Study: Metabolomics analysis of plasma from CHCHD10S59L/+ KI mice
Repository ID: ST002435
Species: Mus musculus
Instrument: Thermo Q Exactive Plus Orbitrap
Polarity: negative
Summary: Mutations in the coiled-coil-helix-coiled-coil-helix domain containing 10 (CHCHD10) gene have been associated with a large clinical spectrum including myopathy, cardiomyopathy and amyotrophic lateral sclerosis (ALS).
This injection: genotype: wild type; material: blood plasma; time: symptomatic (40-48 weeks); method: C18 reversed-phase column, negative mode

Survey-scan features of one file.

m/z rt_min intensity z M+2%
380.281 12.05 2.5e5 1 -
117.918 12.05 8.1e5 - -
373.203 12.06 6.9e5 1 -
304.192 12.06 3.2e5 1 -
295.192 12.06 2.8e5 - -
305.174 12.06 3.3e5 1 -
413.255 12.06 2.3e5 - -
211.134 12.07 4.0e5 1 -
381.227 12.07 3.6e5 1 -
293.174 12.08 9.6e5 1 -
361.161 12.08 3.5e5 1 -
347.185 12.09 4.0e5 1 -
341.234 12.09 3.1e5 - -
384.276 12.09 2.3e5 - -
359.187 12.09 2.1e5 1 -
340.250 12.10 8.7e5 1 -
628.327 12.10 3.6e5 - -
367.192 12.10 2.3e5 1 -
194.924 12.10 2.2e5 - -
604.327 12.11 6.1e5 1 -
345.132 12.12 3.1e5 1 -
405.229 12.13 9.6e5 1 -
117.918 12.13 8.0e5 - -
441.316 12.13 2.6e5 - -
441.250 12.14 3.4e5 1 13
118.926 12.14 2.5e5 - -
381.240 12.15 5.1e5 - -
543.256 12.15 1.2e6 1 6
611.243 12.15 4.8e5 1 -
537.239 12.15 2.7e5 1 -
443.257 12.15 2.7e5 1 -
375.255 12.15 2.5e5 1 -
605.227 12.15 2.4e5 1 -
229.144 12.15 2.6e5 - -
679.231 12.15 2.2e5 - -
391.286 12.16 2.7e5 1 -
378.227 12.16 2.5e5 - -
221.154 12.17 4.7e5 1 -
383.242 12.18 4.8e5 1 -
209.118 12.18 3.3e5 - -
146.997 12.18 2.0e5 - -
582.343 12.18 1.1e6 1 9
325.239 12.18 2.3e5 - -
650.330 12.18 2.0e5 - -
429.196 12.18 2.0e5 1 -
357.229 12.19 9.4e5 1 69
201.113 12.19 2.6e5 - -
255.197 12.19 8.5e5 1 -
335.185 12.19 2.5e5 - -
301.239 12.19 4.8e5 1 -
377.195 12.20 8.3e5 1 -
415.271 12.20 4.3e5 1 -
445.183 12.20 3.5e5 1 -
243.197 12.20 3.2e5 1 -
117.918 12.21 7.8e5 - -
192.928 12.21 4.5e5 - -
337.200 12.21 3.0e5 1 -
118.926 12.21 2.7e5 - -
337.239 12.21 2.6e5 1 -
257.212 12.22 1.1e6 1 -
445.297 12.22 2.7e5 1 -
325.200 12.22 2.1e5 - -
447.162 12.22 4.4e5 1 -
457.333 12.23 3.9e5 1 -
296.187 12.23 3.5e5 1 -
117.918 12.24 8.6e5 - -
507.198 12.24 4.3e5 1 -
575.186 12.24 2.9e5 1 -
361.239 12.24 2.4e5 - -
553.204 12.24 2.2e5 - -
118.926 12.25 2.9e5 - -
554.311 12.26 2.0e5 1 -
381.227 12.27 3.0e5 1 -
279.197 12.27 2.6e5 1 -
453.334 12.28 2.9e5 1 -
606.342 12.28 2.2e5 1 -
171.102 12.28 6.0e5 1 -
118.926 12.28 2.9e5 - -
596.335 12.28 7.9e5 1 -
361.200 12.29 3.2e5 - -
256.192 12.29 2.8e5 1 -
229.181 12.30 3.4e5 1 -
298.157 12.30 2.7e5 - -
117.918 12.30 8.7e5 - -
403.211 12.30 4.2e5 1 -
323.223 12.31 2.0e5 - -
249.032 12.31 2.0e5 - -
146.960 12.32 5.7e5 - -
413.255 12.32 3.1e5 - -
507.198 12.32 2.1e5 1 -
215.165 12.32 2.2e5 - -
295.228 12.33 9.4e5 1 -
371.244 12.33 9.1e5 1 -
357.229 12.33 7.5e5 1 -
439.211 12.33 3.5e5 1 -
379.211 12.33 2.5e5 - -
393.227 12.33 2.2e5 1 -
315.197 12.33 3.3e5 1 -
301.239 12.34 5.0e5 1 -
441.154 12.36 2.2e5 1 -
